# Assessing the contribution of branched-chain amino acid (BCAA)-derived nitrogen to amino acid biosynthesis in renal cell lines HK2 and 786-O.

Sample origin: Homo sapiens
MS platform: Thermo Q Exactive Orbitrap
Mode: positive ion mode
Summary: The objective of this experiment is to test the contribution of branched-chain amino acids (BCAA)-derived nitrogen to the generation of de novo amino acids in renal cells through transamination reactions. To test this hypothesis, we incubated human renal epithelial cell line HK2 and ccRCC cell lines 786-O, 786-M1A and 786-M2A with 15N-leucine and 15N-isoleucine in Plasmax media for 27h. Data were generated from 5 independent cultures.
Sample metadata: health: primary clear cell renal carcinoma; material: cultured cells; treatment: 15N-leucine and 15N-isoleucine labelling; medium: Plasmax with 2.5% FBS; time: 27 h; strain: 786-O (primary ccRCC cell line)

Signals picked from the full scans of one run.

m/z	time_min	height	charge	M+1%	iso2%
162.090	7.20	3.8e6	1	9	-
162.135	7.20	2.5e6	-	-	-
170.092	7.20	1.7e6	-	-	-
116.070	7.22	2.9e7	1	6	1
162.112	7.24	1.1e9	1	8	1
163.109	7.24	4.3e6	1	8	-
102.091	7.24	2.2e6	-	-	-
162.105	7.29	8.6e6	-	-	-
83.060	7.29	2.5e6	-	-	-
84.044	7.29	1.8e6	-	-	-
162.098	7.29	1.3e6	-	-	-
162.128	7.31	1.4e6	-	-	-
162.121	7.33	2.8e6	-	-	-
114.091	7.35	2.2e6	-	-	-
162.057	7.35	2.1e6	-	-	-
162.169	7.35	1.8e6	-	-	-
162.119	7.38	6.2e6	-	-	-
124.087	7.38	2.1e6	-	-	-
104.070	7.44	5.2e6	-	-	-
162.089	7.44	2.4e6	1	6	-
101.071	7.44	1.8e6	-	-	-
146.117	7.50	2.0e6	1	10	-
124.087	7.50	2.0e6	-	-	-
261.120	7.59	1.3e6	1	13	-
114.091	7.61	2.2e6	1	10	-
111.066	7.61	1.7e6	-	-	-
111.116	7.61	1.2e6	-	-	-
104.070	7.63	9.0e6	-	-	-
146.980	7.63	1.5e6	-	-	-
124.087	7.67	1.9e6	-	-	-
83.060	7.70	2.0e6	-	-	-
104.070	7.78	1.2e7	1	5	1
205.068	7.78	5.1e6	1	6	2
111.116	7.78	1.2e6	-	-	-
84.044	7.83	1.2e6	-	-	-
83.060	7.85	2.1e6	-	-	-
111.116	7.89	1.3e6	-	-	-
124.087	7.93	2.0e6	-	-	-
247.057	8.04	1.5e6	1	7	-
116.070	8.10	2.7e6	-	-	-
124.087	8.10	2.1e6	-	-	-
84.044	8.10	1.2e6	-	-	-
83.060	8.12	1.9e6	-	-	-
104.070	8.21	7.0e6	-	-	-
124.087	8.28	1.9e6	-	-	-
104.070	8.30	7.5e6	-	-	-
83.060	8.30	2.1e6	-	-	-
111.116	8.30	1.3e6	-	-	-
124.087	8.36	1.8e6	-	-	-
101.071	8.36	1.8e6	-	-	-
83.060	8.36	1.8e6	-	-	-
83.060	8.49	1.9e6	-	-	-
141.113	8.49	1.5e6	-	-	-
100.112	8.49	1.5e6	-	-	-
128.953	8.53	1.4e6	-	-	-
111.116	8.53	1.3e6	1	10	-
84.044	8.53	1.1e6	1	6	-
124.087	8.68	1.8e6	-	-	-
144.982	8.71	9.0e6	-	-	-
111.066	8.71	2.2e6	-	-	-
235.912	8.73	1.1e6	-	-	-
84.044	8.73	1.1e6	-	-	-
124.086	8.77	1.7e6	-	-	-
120.065	8.85	2.9e7	1	4	1
171.112	8.85	9.3e6	-	-	-
102.055	8.85	4.2e6	1	5	-
114.091	8.85	2.1e6	-	-	-
100.112	8.85	1.5e6	-	-	-
250.050	8.85	1.4e6	1	8	9
234.076	8.88	1.7e7	1	7	5
101.071	8.88	1.6e6	1	6	-
84.044	8.88	1.2e6	-	-	-
216.066	8.90	1.6e6	-	-	-
194.084	8.94	8.2e6	1	8	5
212.094	8.96	5.8e7	1	7	5
101.071	8.96	1.5e6	-	-	-
84.044	8.96	1.1e6	-	-	-
126.021	9.02	4.8e7	1	0	5
251.036	9.02	1.8e6	1	4	12
104.070	9.04	1.0e7	-	-	-
190.107	9.04	4.7e6	-	-	-
167.048	9.04	4.1e6	1	5	5
100.112	9.04	1.7e6	-	-	-
148.003	9.04	1.7e6	-	-	-
127.025	9.04	1.1e6	-	-	-
349.116	9.06	1.8e6	-	-	-
104.070	9.21	9.6e6	-	-	-
90.055	9.24	7.5e6	-	-	-
132.076	9.26	2.1e8	-	-	-
133.073	9.30	1.0e7	-	-	-
101.071	9.30	1.8e6	-	-	-
156.076	9.32	3.5e7	1	7	-
110.071	9.32	4.9e6	1	5	-
83.060	9.34	2.6e6	-	-	-
178.058	9.34	1.4e6	-	-	-
136.047	9.40	1.8e6	-	-	-
325.153	9.40	1.7e6	-	-	-
132.076	9.42	2.6e9	1	4	-
90.055	9.42	2.5e7	-	-	-
91.052	9.42	1.6e6	-	-	-
133.073	9.45	2.9e7	-	-	-
263.145	9.45	2.3e7	-	-	-
114.066	9.45	8.4e6	-	-	-
154.058	9.47	2.5e6	-	-	-
285.127	9.47	1.8e6	-	-	-
416.196	9.47	1.1e6	-	-	-
132.076	9.49	2.4e9	1	5	-
104.107	9.49	4.1e6	-	-	-
343.163	9.49	3.9e6	-	-	-
162.112	9.49	1.6e6	-	-	-
264.149	9.51	1.9e6	-	-	-
132.035	9.53	5.2e6	-	-	-
133.080	9.55	9.4e7	-	-	-
133.073	9.55	2.5e7	1	5	-
132.072	9.55	2.2e7	-	-	-
132.092	9.55	8.8e6	-	-	-
132.068	9.55	5.6e6	-	-	-
258.098	9.55	3.3e6	-	-	-
542.229	9.55	2.8e6	1	13	-
132.080	9.57	1.5e7	-	-	-
104.107	9.57	6.8e6	1	5	-
411.160	9.57	3.6e6	-	-	-
132.095	9.57	3.2e6	-	-	-
389.178	9.59	1.9e7	1	13	-
668.261	9.59	4.7e6	1	22	-
515.211	9.59	3.6e6	1	19	-
132.057	9.59	2.8e6	-	-	-
258.068	9.59	1.9e6	-	-	-
290.133	9.59	1.6e6	-	-	-
361.086	9.61	2.4e6	-	-	-
258.091	9.61	1.4e6	-	-	-
258.223	9.61	1.2e6	-	-	-
258.078	9.61	1.1e6	-	-	-
132.090	9.63	6.0e6	-	-	-
262.101	9.63	3.1e6	-	-	-
259.106	9.63	2.6e6	-	-	-
184.073	9.63	1.6e6	-	-	-
283.109	9.63	1.6e6	-	-	-
258.109	9.65	7.1e8	1	9	1
537.193	9.65	3.1e7	1	19	4
362.082	9.65	9.3e6	1	11	-
104.107	9.65	7.6e6	-	-	-
284.105	9.65	5.5e6	1	14	-
132.116	9.65	2.3e6	-	-	-
124.998	9.68	1.1e6	-	-	-
280.091	9.72	4.6e7	1	9	-
491.178	9.72	4.8e6	1	18	-
110.071	9.74	5.2e6	-	-	-
296.064	9.74	2.0e6	-	-	-
336.086	9.74	1.9e6	-	-	-
100.112	9.76	2.3e6	-	-	-
129.066	9.78	1.8e6	-	-	-
132.063	9.78	1.8e6	-	-	-
110.027	9.78	1.3e6	-	-	-
139.017	9.82	1.1e6	-	-	-
156.076	9.86	5.2e7	1	7	1
110.071	9.86	7.5e6	1	6	-
349.116	9.86	1.4e6	-	-	-
132.061	9.91	1.7e6	-	-	-
178.058	9.91	1.6e6	-	-	-
133.073	9.93	3.9e6	-	-	-
100.112	9.93	2.4e6	1	12	-
84.044	9.93	1.7e6	-	-	-
104.070	9.95	7.8e6	-	-	-
114.091	9.95	2.0e6	-	-	-
133.073	9.97	2.7e6	-	-	-
148.079	10.05	9.5e6	1	2	-
84.044	10.05	3.9e6	1	7	-
101.071	10.05	3.4e6	1	5	-
147.076	10.07	1.7e8	1	0	1
130.049	10.07	1.2e8	1	0	1
169.058	10.07	1.2e7	1	5	-
171.076	10.07	8.5e6	1	8	2
148.073	10.07	1.4e6	-	-	-
151.047	10.07	1.2e6	-	-	-
131.053	10.09	7.0e6	1	4	24
216.066	10.12	1.3e6	1	7	-
104.070	10.18	9.8e6	-	-	-
101.071	10.26	2.0e6	-	-	-
114.091	10.26	2.0e6	-	-	-
104.070	10.28	1.8e7	1	5	-
146.980	10.28	4.6e6	1	5	-
100.112	10.28	2.7e6	-	-	-
111.066	10.28	1.7e6	-	-	-
139.017	10.28	1.2e6	-	-	-
233.914	10.28	1.2e6	1	21	-
90.055	10.30	9.6e6	1	4	-
86.060	10.30	2.1e6	-	-	-
87.044	10.30	1.7e6	1	6	-
104.070	10.37	1.8e7	-	-	-
118.086	10.37	1.1e6	-	-	-
234.076	10.41	1.5e7	1	7	5
250.050	10.41	2.2e6	1	8	6
445.163	10.41	1.4e6	1	14	-
110.071	10.43	3.1e6	-	-	-
102.055	10.45	1.8e6	-	-	-
106.049	10.45	1.3e6	-	-	-
541.159	10.45	1.3e6	1	46	-
315.157	10.45	1.1e6	1	12	-
90.055	10.47	3.7e6	-	-	-
331.068	10.49	5.3e6	-	-	-
150.060	10.49	3.8e6	-	-	-
519.177	10.49	3.7e6	1	37	18
118.086	10.49	3.0e6	1	9	-
170.057	10.49	2.4e6	-	-	-
106.049	10.49	1.4e6	-	-	-
308.090	10.51	2.2e8	-	-	-
309.086	10.51	5.9e7	1	3	5
310.086	10.51	7.8e6	1	18	4
179.048	10.51	2.7e6	1	7	-
346.046	10.51	1.8e6	-	-	-
101.071	10.51	1.7e6	-	-	-
330.072	10.53	2.0e7	1	4	-
103.052	10.53	4.9e6	-	-	-
131.033	10.53	1.4e6	-	-	-
359.147	10.55	1.1e6	-	-	-
148.042	10.57	2.1e6	-	-	-
148.010	10.57	1.1e6	-	-	-
83.060	10.59	2.0e6	-	-	-
148.060	10.62	5.1e8	1	6	2
149.057	10.62	1.6e8	1	6	1
130.049	10.62	1.3e8	1	6	2
131.046	10.62	3.7e7	1	6	-
102.055	10.62	2.2e7	1	4	1
84.044	10.62	1.3e7	1	5	2
171.076	10.62	8.6e6	1	9	-
103.052	10.62	6.3e6	1	5	-
172.073	10.62	2.6e6	-	-	-
85.041	10.64	3.6e6	1	8	-
664.113	10.70	1.9e7	1	43	11
84.044	10.72	8.8e6	-	-	-
332.560	10.74	1.2e7	2	34	-
104.070	10.74	1.0e7	-	-	-
100.112	10.74	2.9e6	-	-	-
542.066	10.74	1.4e6	1	29	-
198.052	10.74	1.1e6	-	-	-
212.094	10.76	1.1e8	1	7	5
216.062	10.76	1.9e7	1	6	1
194.084	10.76	1.1e7	-	-	-
123.055	10.76	4.2e6	1	7	-
238.044	10.76	3.7e6	1	5	-
427.149	10.76	2.0e6	1	13	-
473.118	10.76	1.8e6	1	19	-
104.070	10.78	1.3e7	-	-	-
190.107	10.78	4.2e6	1	12	-
227.113	10.78	2.3e6	1	10	-
361.181	10.78	2.1e6	1	18	-
449.131	10.83	1.1e6	-	-	-
146.165	10.87	2.2e6	-	-	-
135.041	10.89	2.6e6	1	6	-
113.070	10.91	1.5e6	1	8	-
176.102	10.95	6.0e7	1	7	1
159.076	10.95	3.5e7	1	7	1
134.044	10.95	1.1e7	1	4	2
116.070	10.95	1.1e6	1	4	-
214.058	10.97	1.9e6	1	7	-
198.084	10.99	1.4e7	1	6	1
101.071	10.99	1.3e6	-	-	-
83.060	11.02	1.7e6	-	-	-
245.112	11.02	1.1e6	1	12	-
104.070	11.04	9.8e6	-	-	-
409.171	11.06	1.1e6	1	16	-
123.055	11.16	1.8e6	-	-	-
83.060	11.18	1.6e6	-	-	-
188.175	11.18	1.2e6	-	-	-
250.050	11.21	3.1e6	-	-	-
184.073	11.27	1.6e8	1	5	1
262.050	11.27	6.2e6	1	5	4
206.054	11.27	5.9e6	1	5	-
101.071	11.27	1.6e6	-	-	-
445.163	11.27	1.4e6	1	19	10
124.087	11.27	1.4e6	-	-	-
100.112	11.31	2.1e7	-	-	-
111.116	11.31	1.5e6	-	-	-
101.071	11.39	1.4e6	-	-	-
100.112	11.42	2.3e7	1	9	-
146.165	11.44	3.6e6	1	10	-
234.076	11.52	2.8e7	1	7	4
216.066	11.52	2.3e6	1	10	5
489.113	11.52	1.4e6	1	20	-
203.052	11.54	3.0e6	1	7	-
244.078	11.54	1.4e6	1	9	-
399.143	11.60	1.5e7	-	-	-
104.070	11.60	8.8e6	-	-	-
183.110	11.60	6.4e6	1	8	-
400.140	11.60	4.2e6	1	21	5
161.128	11.60	3.6e6	1	8	-
111.116	11.60	1.8e6	-	-	-
83.060	11.60	1.7e6	-	-	-
608.086	11.65	4.2e6	1	35	9
204.086	11.67	1.8e6	1	12	-
83.060	11.71	1.4e6	-	-	-
104.107	11.83	1.4e7	-	-	-
111.066	11.88	1.6e6	1	5	-
128.953	11.88	1.3e6	-	-	-
83.060	11.90	1.5e6	-	-	-
101.071	11.90	1.4e6	-	-	-
131.117	11.90	1.1e6	-	-	-
146.165	11.98	4.3e6	-	-	-
114.091	12.03	3.2e6	1	7	-
261.120	12.03	1.3e6	1	12	-
131.117	12.05	5.6e6	1	6	1
263.123	12.05	1.5e6	-	-	-
308.090	12.09	3.5e6	1	6	3
148.060	12.09	2.2e6	1	6	-
223.074	12.13	1.1e6	1	9	6
144.982	12.30	2.0e7	1	4	46
265.111	12.30	1.7e6	1	14	5
83.060	12.30	1.5e6	-	-	-
124.086	12.30	1.2e6	-	-	-
142.948	12.34	1.1e6	-	-	-
428.035	12.43	1.5e6	-	-	-
239.138	12.47	3.8e6	-	-	-
584.086	12.47	1.7e6	1	31	9
405.008	12.47	1.2e6	-	-	-
422.034	12.47	1.1e6	-	-	-
618.943	12.74	2.2e6	-	-	-
619.068	12.74	1.9e6	-	-	-
617.945	12.74	1.4e6	-	-	-
618.196	12.74	1.2e6	-	-	-
707.220	12.74	1.2e6	-	-	-
618.818	12.79	2.3e6	1	4	-
707.077	12.79	1.5e6	-	-	-
618.071	12.79	1.3e6	-	-	-
618.693	12.81	2.4e6	-	-	-
277.102	12.81	2.0e6	1	8	8
618.568	12.81	1.8e6	1	19	-
706.934	12.81	1.4e6	-	-	-
618.444	12.81	1.3e6	1	45	-
278.099	12.81	1.1e6	1	9	-
242.641	12.83	2.2e6	-	-	-
619.193	12.93	1.3e6	-	-	-
288.252	12.93	1.3e6	-	-	-
508.001	13.31	3.7e6	-	-	-
508.998	13.33	1.3e6	1	18	-
203.149	13.42	2.4e6	-	-	-
139.017	13.71	2.2e6	-	-	-
104.070	13.73	8.2e6	-	-	-
111.116	13.73	1.9e6	-	-	-
261.120	13.73	1.2e6	1	16	-
138.068	13.81	2.7e6	-	-	-
137.070	13.84	3.9e8	-	-	-
100.112	13.84	2.7e6	-	-	-
369.248	13.88	1.2e6	1	19	-
137.070	13.90	4.8e8	1	8	-
138.068	13.90	3.4e6	1	9	-
189.159	13.94	2.2e6	1	10	-
137.077	13.96	1.6e6	-	-	-
137.088	14.02	1.6e6	1	9	-
137.054	14.05	1.2e6	-	-	-
100.112	14.13	2.3e6	-	-	-
136.061	14.28	3.2e6	-	-	-
137.059	14.28	1.1e6	-	-	-
116.070	14.30	3.2e6	1	7	2
133.097	14.32	4.6e6	1	5	2
161.128	14.45	5.3e6	1	8	-
144.101	14.45	1.6e6	1	9	-
322.076	14.71	2.9e6	1	7	-
246.180	14.80	5.7e6	1	11	-
139.017	14.93	2.5e6	-	-	-
157.169	14.93	1.3e6	-	-	-
89.107	15.06	2.0e6	-	-	-
139.017	15.19	2.7e6	-	-	-
147.112	15.23	8.1e6	1	7	-
130.086	15.23	3.6e6	1	8	-
139.017	15.45	3.0e6	-	-	-
89.107	15.58	2.7e6	-	-	-
175.118	15.63	1.4e6	1	6	-
139.017	15.67	2.8e6	-	-	-
144.982	15.82	8.0e6	-	-	-
100.112	16.01	1.1e6	-	-	-
139.017	16.03	2.9e6	-	-	-
218.185	16.20	2.9e6	-	-	-
97.991	16.50	1.3e6	-	-	-
139.017	16.52	2.9e6	-	-	-
139.017	16.76	3.0e6	-	-	-
89.107	16.76	2.0e6	-	-	-
139.017	17.02	2.9e6	-	-	-
111.116	17.04	2.5e6	1	9	-
114.091	17.04	2.0e6	-	-	-
330.007	17.04	1.2e6	-	-	-
328.010	17.08	1.2e6	-	-	-
139.017	17.15	2.8e6	-	-	-
250.050	17.23	1.1e6	-	-	-
202.921	17.38	2.1e6	-	-	-
212.032	17.42	1.8e6	1	9	-
128.947	17.44	2.2e6	-	-	-
268.892	17.44	1.3e6	-	-	-
308.884	17.44	1.1e6	-	-	-
128.957	17.46	2.8e6	-	-	-
129.956	17.48	4.7e6	-	-	-
508.845	17.50	5.4e6	1	8	-
716.826	17.50	4.9e6	1	11	5
274.934	17.50	2.1e6	-	-	-
128.939	17.50	1.4e6	-	-	-
402.881	17.53	1.7e7	1	5	3
446.844	17.53	1.2e7	1	6	3
548.863	17.53	8.2e6	1	10	5
309.202	17.53	4.2e6	1	17	-
358.917	17.53	2.7e6	1	9	-
